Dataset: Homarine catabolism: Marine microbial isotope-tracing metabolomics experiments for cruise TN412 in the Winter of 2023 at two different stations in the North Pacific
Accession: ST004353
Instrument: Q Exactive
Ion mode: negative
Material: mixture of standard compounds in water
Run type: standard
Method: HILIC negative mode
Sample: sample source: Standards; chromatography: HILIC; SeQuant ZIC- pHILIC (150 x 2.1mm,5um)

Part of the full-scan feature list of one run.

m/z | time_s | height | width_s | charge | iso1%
108.039 | 23 | 8.2e4 | 13 | - | -
142.040 | 23 | 8.1e4 | 10 | - | -
269.928 | 23 | 7.9e4 | 8 | - | -
568.833 | 23 | 7.3e4 | 9 | - | -
172.062 | 23 | 2.0e5 | 31 | - | -
211.912 | 23 | 7.0e4 | 7 | - | -
480.854 | 24 | 5.6e4 | 9 | - | -
127.050 | 24 | 5.4e4 | 8 | - | -
146.071 | 25 | 2.2e5 | 27 | - | -
89.013 | 25 | 2.0e5 | 16 | - | -
185.083 | 25 | 1.7e5 | 11 | - | -
115.029 | 25 | 1.1e5 | 7 | - | -
174.078 | 25 | 1.1e5 | 17 | - | -
135.055 | 25 | 1.0e5 | 20 | - | -
210.078 | 25 | 9.6e4 | 17 | - | -
173.046 | 25 | 9.2e4 | 13 | - | -
158.072 | 25 | 7.9e4 | 12 | - | -
163.062 | 26 | 3.6e5 | 15 | - | -
160.062 | 26 | 1.1e5 | 11 | - | -
169.051 | 26 | 6.4e4 | 7 | - | -
92.032 | 28 | 8.2e4 | 13 | - | -
61.005 | 28 | 7.7e4 | 5 | - | -
63.999 | 28 | 6.7e4 | 49 | - | -
123.998 | 28 | 5.6e4 | 15 | - | -
133.040 | 29 | 1.3e5 | 14 | - | -
225.089 | 29 | 1.2e5 | 20 | - | -
315.402 | 30 | 9.2e4 | 10 | - | -
897.706 | 30 | 8.0e4 | 5 | - | -
719.095 | 30 | 7.4e4 | 8 | - | -
213.074 | 32 | 1.9e5 | 10 | - | -
527.331 | 32 | 7.7e4 | 8 | - | -
215.009 | 32 | 6.8e4 | 69 | - | -
212.018 | 32 | 5.7e4 | 19 | - | -
115.003 | 32 | 4.8e4 | 8 | - | -
95.979 | 33 | 6.0e4 | 12 | - | -
184.007 | 33 | 5.5e4 | 21 | - | -
154.087 | 35 | 9.3e4 | 39 | - | -
113.035 | 36 | 7.8e4 | 15 | - | -
145.978 | 36 | 5.0e4 | 5 | - | -
66.009 | 37 | 3.1e5 | 19 | - | -
67.029 | 37 | 1.7e5 | 28 | - | -
171.067 | 38 | 4.3e5 | 6 | - | -
136.051 | 38 | 4.0e5 | 5 | - | -
147.067 | 38 | 3.6e5 | 5 | - | -
159.067 | 38 | 3.5e5 | 6 | - | -
134.035 | 38 | 3.3e5 | 24 | - | -
144.056 | 38 | 2.6e5 | 4 | - | -
89.013 | 38 | 2.3e5 | 4 | - | -
162.067 | 38 | 2.2e5 | 5 | - | -
156.056 | 38 | 1.3e5 | 6 | - | -
216.089 | 38 | 1.3e5 | 7 | - | -
161.046 | 38 | 1.0e5 | 23 | - | -
84.027 | 38 | 6.0e4 | 16 | - | -
135.055 | 39 | 1.0e5 | 19 | - | -
72.008 | 39 | 7.0e4 | 12 | - | -
860.049 | 40 | 7.4e4 | 8 | - | -
749.762 | 41 | 8.1e4 | 7 | - | -
212.131 | 41 | 5.5e4 | 22 | - | -
123.953 | 41 | 4.4e4 | 6 | - | -
95.979 | 41 | 4.3e4 | 10 | - | -
133.040 | 42 | 1.1e5 | 13 | - | -
61.017 | 43 | 3.8e5 | 8 | - | -
137.035 | 43 | 5.4e4 | 20 | - | -
212.240 | 43 | 5.4e4 | 6 | - | -
65.997 | 44 | 2.0e5 | 19 | - | -
160.062 | 44 | 5.8e4 | 6 | - | -
129.091 | 44 | 4.6e4 | 8 | - | -
111.055 | 45 | 3.1e5 | 21 | - | -
82.029 | 45 | 3.0e5 | 19 | - | -
122.035 | 45 | 2.2e5 | 15 | - | -
173.046 | 45 | 7.2e4 | 13 | - | -
114.934 | 45 | 6.2e4 | 26 | - | -
151.062 | 45 | 5.7e4 | 19 | - | -
239.140 | 45 | 5.2e4 | 11 | - | -
138.030 | 45 | 4.2e4 | 7 | - | -
61.005 | 45 | 6.9e4 | 15 | - | -
580.813 | 45 | 6.7e4 | 11 | - | -
243.100 | 45 | 5.2e4 | 7 | - | -
213.074 | 47 | 2.2e5 | 16 | - | -
210.079 | 47 | 6.3e4 | 11 | - | -
118.941 | 47 | 5.0e4 | 32 | - | -
161.083 | 47 | 8.6e4 | 15 | - | -
123.067 | 47 | 6.5e4 | 16 | - | -
169.051 | 47 | 5.9e4 | 10 | - | -
199.074 | 47 | 5.6e4 | 7 | - | -
98.035 | 47 | 4.8e4 | 9 | - | -
214.081 | 48 | 2.0e5 | 232 | - | -
79.029 | 48 | 6.7e4 | 19 | - | -
184.062 | 48 | 6.5e4 | 13 | - | -
203.094 | 48 | 6.4e4 | 13 | - | -
148.062 | 48 | 5.4e4 | 7 | - | -
146.024 | 48 | 4.1e4 | 6 | - | -
211.912 | 49 | 8.4e4 | 28 | - | -
138.019 | 49 | 6.1e4 | 15 | - | -
96.008 | 49 | 5.5e4 | 16 | - | -
146.965 | 49 | 4.3e4 | 4 | - | -
227.033 | 50 | 4.6e4 | 7 | - | -
204.089 | 50 | 4.1e4 | 6 | - | -
157.051 | 51 | 3.3e5 | 14 | - | -
173.083 | 51 | 1.7e5 | 11 | - | -
